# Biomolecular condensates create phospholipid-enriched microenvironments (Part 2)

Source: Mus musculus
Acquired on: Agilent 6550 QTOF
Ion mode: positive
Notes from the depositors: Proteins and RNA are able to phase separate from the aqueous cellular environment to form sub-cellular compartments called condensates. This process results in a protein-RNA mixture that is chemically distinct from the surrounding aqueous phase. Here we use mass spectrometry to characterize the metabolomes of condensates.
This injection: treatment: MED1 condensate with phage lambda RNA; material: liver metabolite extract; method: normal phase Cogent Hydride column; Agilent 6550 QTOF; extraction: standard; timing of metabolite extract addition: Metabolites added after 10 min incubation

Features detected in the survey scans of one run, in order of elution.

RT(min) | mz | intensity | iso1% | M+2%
1.57 | 332.2 | 2.0e4 | - | -
1.57 | 165.1 | 1.9e4 | - | -
1.57 | 123.1 | 1.9e4 | - | -
1.57 | 215.1 | 1.9e4 | - | -
1.57 | 99.0 | 1.9e4 | - | -
1.57 | 115.1 | 1.9e4 | - | -
1.57 | 278.2 | 1.8e4 | - | -
1.57 | 153.1 | 1.8e4 | - | -
1.57 | 246.2 | 1.8e4 | - | -
1.57 | 428.4 | 1.7e4 | - | -
1.57 | 318.2 | 1.7e4 | - | -
1.57 | 600.4 | 1.7e4 | - | -
1.57 | 332.2 | 1.6e4 | - | -
1.57 | 125.1 | 1.6e4 | - | -
1.57 | 207.1 | 1.6e4 | - | -
1.57 | 149.1 | 1.6e4 | - | -
1.57 | 131.1 | 1.5e4 | - | -
1.57 | 274.2 | 1.5e4 | - | -
1.57 | 119.1 | 1.4e4 | - | -
1.57 | 139.1 | 1.4e4 | - | -
1.57 | 183.1 | 1.2e4 | - | -
1.57 | 332.2 | 1.2e4 | - | -
1.57 | 362.2 | 1.2e4 | - | -
1.58 | 341.3 | 5.0e4 | 36 | -
1.58 | 241.2 | 3.7e4 | - | -
1.58 | 341.3 | 2.9e4 | - | -
1.58 | 285.2 | 2.9e4 | - | -
1.58 | 314.3 | 2.5e4 | - | -
1.58 | 342.3 | 2.5e4 | - | -
1.58 | 270.2 | 2.3e4 | - | -
1.58 | 328.3 | 2.3e4 | - | -
1.58 | 278.2 | 2.3e4 | - | -
1.58 | 440.3 | 2.2e4 | - | -
1.58 | 137.1 | 2.2e4 | - | -
1.58 | 372.2 | 2.2e4 | - | -
1.58 | 197.1 | 2.1e4 | - | -
1.58 | 251.2 | 2.1e4 | - | -
1.58 | 344.3 | 1.8e4 | - | -
1.58 | 392.3 | 1.8e4 | - | -
1.58 | 316.2 | 1.8e4 | - | -
